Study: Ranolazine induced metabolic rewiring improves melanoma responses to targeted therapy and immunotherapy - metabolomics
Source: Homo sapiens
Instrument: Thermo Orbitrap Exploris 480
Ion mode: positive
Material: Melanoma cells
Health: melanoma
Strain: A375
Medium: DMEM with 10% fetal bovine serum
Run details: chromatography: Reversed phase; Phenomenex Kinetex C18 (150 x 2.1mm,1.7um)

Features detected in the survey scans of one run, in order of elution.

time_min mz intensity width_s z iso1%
3.65 121.065 4.2e4 2 - -
3.65 140.082 7.8e5 4 - -
3.65 110.071 5.4e5 3 - -
3.65 202.109 1.6e5 3 - -
3.65 96.056 1.4e5 5 - -
3.65 108.068 1.0e5 3 - -
3.65 100.039 9.2e4 3 - -
3.67 277.128 2.0e5 25 - -
3.67 541.121 4.9e4 6 - -
3.68 806.567 2.2e5 15 - -
3.69 163.098 4.3e5 3 - -
3.69 202.109 1.0e5 3 - -
3.69 757.556 9.5e4 9 - -
3.69 227.407 6.8e4 2 - -
3.69 816.588 6.2e4 9 - -
3.72 110.522 5.4e4 2 - -
3.74 97.076 8.3e5 3 - -
3.74 136.087 3.0e5 2 - -
3.74 683.463 1.0e5 4 - -
3.74 202.109 1.9e5 3 - -
3.74 654.437 1.6e5 3 - -
3.74 681.448 1.6e5 3 - -
3.74 724.491 7.8e4 3 - -
3.74 117.066 6.4e4 2 - -
3.74 165.077 6.0e4 3 - -
3.74 84.056 4.7e4 2 - -
3.74 658.432 4.3e4 2 - -
3.75 163.098 6.5e5 4 - -
3.75 628.421 7.3e4 3 - -
3.75 71.158 4.7e4 2 - -
3.75 96.068 3.0e5 3 - -
3.75 71.060 6.0e4 3 - -
3.76 90.977 5.4e5 1 - -
3.76 68.268 4.4e5 3 - -
3.76 158.964 2.5e5 1 - -
3.76 597.379 2.4e5 4 1 47
3.76 68.379 1.7e5 3 - -
3.76 75.158 1.5e5 2 - -
3.76 125.107 1.3e5 3 - -
3.76 279.159 7.7e4 4 - -
3.76 482.275 6.5e4 4 - -
3.76 75.270 5.8e4 2 - -
3.76 109.522 5.0e4 2 - -
3.76 86.060 4.8e4 3 - -
3.76 89.507 3.9e5 2 - -
3.76 100.112 2.0e5 9 - -
3.76 294.155 6.5e4 1 - -
3.76 195.123 6.3e4 6 - -
3.76 90.507 4.7e4 3 - -
3.77 149.023 2.3e5 3 - -
3.77 125.071 1.9e5 4 - -
3.77 152.118 1.6e5 3 - -
3.77 150.103 1.3e5 2 - -
3.77 154.134 1.3e5 4 - -
3.77 175.098 1.1e5 4 - -
3.77 687.348 1.0e5 2 - -
3.77 200.093 9.8e4 4 - -
3.77 180.124 8.3e4 3 - -
3.77 176.093 5.8e4 3 - -
3.77 684.467 5.7e4 3 - -
3.77 269.211 4.7e4 1 - -
3.77 177.077 4.5e4 3 - -
3.77 299.110 8.5e5 3 1 16
3.77 126.103 6.2e5 2 - -
3.77 111.092 6.0e5 2 - -
3.77 655.432 5.9e5 2 1 38
3.77 153.113 4.9e5 2 - -
3.77 68.818 3.6e5 3 - -
3.77 155.129 3.5e5 2 - -
3.77 141.102 3.3e5 2 - -
3.77 665.416 3.2e5 2 1 42
3.77 727.453 2.9e5 2 1 45
3.77 679.432 2.9e5 2 1 38
3.77 70.065 2.9e5 3 - -
3.77 167.129 2.7e5 4 - -
3.77 151.098 2.3e5 4 - -
3.77 748.528 2.0e5 4 - -
3.77 127.087 1.7e5 2 - -
3.77 129.066 1.6e5 4 - -
3.77 746.511 1.5e5 2 1 52
3.77 229.137 1.4e5 2 - -
3.77 109.076 1.3e5 4 - -
3.77 709.443 1.2e5 2 - -
3.77 194.140 1.1e5 2 - -
3.77 229.141 1.0e5 3 - -
3.77 71.382 1.0e5 1 - -
3.77 481.254 9.9e4 2 - -
3.77 192.124 9.5e4 4 - -
3.77 814.573 8.8e4 2 - -
3.77 196.156 8.4e4 3 - -
3.77 450.379 7.5e4 2 - -
3.77 824.538 7.2e4 1 - -
3.77 820.582 7.1e4 2 - -
3.77 188.093 6.2e4 2 - -
3.78 88.112 8.5e5 2 - -
3.78 243.942 2.7e5 1 - -
3.78 217.105 2.7e5 5 - -
3.78 792.554 2.1e5 3 1 69
3.78 194.115 1.9e5 2 - -
3.78 610.184 1.8e5 2 1 56
3.78 107.967 1.8e5 1 - -
3.78 169.145 1.7e5 4 - -
3.78 918.542 1.6e5 2 1 58
3.78 131.082 1.6e5 2 - -
3.78 782.061 1.5e5 2 - -
3.78 115.087 1.4e5 2 - -
3.78 379.917 1.3e5 1 - -
3.78 383.204 1.3e5 2 - -
3.78 448.291 1.2e5 1 - -
3.78 181.145 1.2e5 3 - -
3.78 179.129 1.2e5 4 - -
3.78 105.042 9.8e4 2 - -
3.78 814.536 9.7e4 2 - -
3.78 320.256 9.2e4 1 - -
3.78 788.521 8.5e4 1 - -
3.78 116.082 8.3e4 1 - -
3.78 245.100 7.7e4 3 - -
3.78 258.146 7.3e4 1 - -
3.78 166.134 7.0e4 3 - -
3.78 722.474 6.9e4 3 - -
3.78 139.098 6.6e4 4 - -
3.78 365.193 6.4e4 1 - -
3.78 164.143 5.9e4 2 - -
3.78 738.505 5.9e4 2 - -
3.78 90.091 5.2e4 2 - -
3.78 183.160 4.8e4 3 - -
3.78 420.259 4.3e4 2 - -
3.78 312.363 3.9e4 2 - -
3.78 216.923 8.5e5 1 - -
3.78 803.543 8.1e5 2 1 55
3.78 393.298 7.3e5 2 1 24
3.78 115.123 5.4e5 2 - -
3.78 850.555 5.2e5 2 1 51
3.78 165.113 4.6e5 2 - -
3.78 420.885 4.4e5 1 - -
3.78 724.528 4.1e5 4 1 46
3.78 634.876 4.1e5 1 - -
3.78 352.898 3.9e5 1 - -
3.78 742.538 3.3e5 3 1 41
3.78 783.069 2.5e5 2 1 48
3.78 116.143 2.4e5 2 - -
3.78 488.872 2.4e5 1 - -
3.78 213.142 2.4e5 2 - -
3.78 150.128 2.3e5 2 - -
3.78 454.293 2.3e5 2 1 29
3.78 556.860 2.2e5 1 - -
3.78 218.920 2.1e5 1 - -
3.78 876.571 1.9e5 2 1 57
3.78 80.948 1.8e5 1 - -
3.78 848.538 1.6e5 2 1 50
3.78 624.847 1.6e5 1 - -
3.78 638.335 1.4e5 1 - -
3.78 284.910 1.3e5 1 - -
3.78 538.162 1.2e5 2 - -
3.78 206.140 1.1e5 2 - -
3.78 816.588 1.0e5 2 - -
3.78 692.835 1.0e5 1 - -
3.78 490.869 7.6e4 1 - -
3.78 808.077 7.4e4 2 - -
3.78 176.143 7.3e4 2 - -
3.78 178.123 7.3e4 2 - -
3.78 180.099 6.1e4 2 - -
3.78 789.069 6.1e4 2 - -
3.78 173.078 5.7e4 2 - -
3.78 856.584 5.3e4 2 - -
3.79 806.568 6.2e5 2 1 49
3.79 566.889 5.9e5 1 - -
3.79 768.552 5.9e5 2 1 49
3.79 242.925 4.9e5 1 - -
3.79 756.552 4.5e5 2 1 54
3.79 794.568 4.0e5 2 - -
3.79 832.583 3.9e5 2 1 42
3.79 795.573 3.5e5 2 2 58
3.79 194.118 2.9e5 1 - -
3.79 702.864 2.8e5 1 - -
3.79 122.097 2.5e5 2 - -
3.79 728.521 2.4e5 2 1 37
3.79 70.593 2.3e5 2 - -
3.79 103.956 2.2e5 4 - -
3.79 766.574 2.0e5 2 1 55
3.79 130.159 2.0e5 2 - -
3.79 446.888 1.9e5 1 - -
3.79 330.204 1.9e5 1 - -
3.79 289.177 1.9e5 1 - -
3.79 158.154 1.8e5 2 - -
3.79 822.523 1.7e5 2 - -
3.79 248.164 1.7e5 1 - -
3.79 378.900 1.7e5 1 - -
3.79 812.616 1.6e5 2 1 60
3.79 188.024 1.6e5 2 - -
3.79 772.526 1.6e5 2 - -
3.79 86.952 1.5e5 2 - -
3.79 764.521 1.5e5 2 1 47
3.79 767.543 1.4e5 2 - -
3.79 182.190 1.3e5 2 - -
3.79 86.097 1.3e5 2 - -
3.79 775.605 1.2e5 2 - -
3.79 771.070 1.1e5 2 2 147
3.79 514.875 1.1e5 1 - -
3.79 837.620 1.1e5 2 1 53
